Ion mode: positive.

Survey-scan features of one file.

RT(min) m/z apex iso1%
14.78 550.535 1.6e1 44
14.78 480.470 1.2e1 -
14.78 505.462 8.1e0 -
14.79 286.909 2.2e1 -
14.79 113.970 1.9e1 -
14.79 137.967 1.4e1 -
14.79 659.300 5.1e0 -
14.80 313.909 1.3e1 -
14.80 102.132 9.1e0 -
14.80 250.867 7.1e0 -
14.80 102.089 7.1e0 -
14.81 634.651 1.0e1 -
14.82 338.351 1.4e1 -
14.82 496.483 1.4e1 -
14.82 128.953 9.1e0 -
14.82 102.509 6.1e0 -
14.82 167.989 8.1e0 -
14.82 501.385 6.1e0 -
14.82 306.894 6.0e0 -
14.82 109.520 5.1e0 -
14.83 637.319 2.1e1 -
14.83 185.985 6.0e0 -
14.84 302.987 1.1e1 -
14.84 548.519 1.0e1 -
14.84 581.622 6.7e0 -
14.84 155.002 6.3e0 -
14.85 138.983 1.8e1 -
14.85 246.889 7.2e0 -
14.85 171.157 4.1e0 -
14.86 447.259 2.4e1 -
14.86 338.343 1.9e1 -
14.86 154.973 1.5e1 -
14.86 506.480 1.3e1 -
14.86 510.506 1.3e1 -
14.86 354.940 8.1e0 -
14.86 149.029 7.1e0 -
14.86 103.954 6.1e0 -
14.87 282.911 1.6e1 -
14.87 101.511 2.0e1 -
14.87 534.506 1.6e1 -
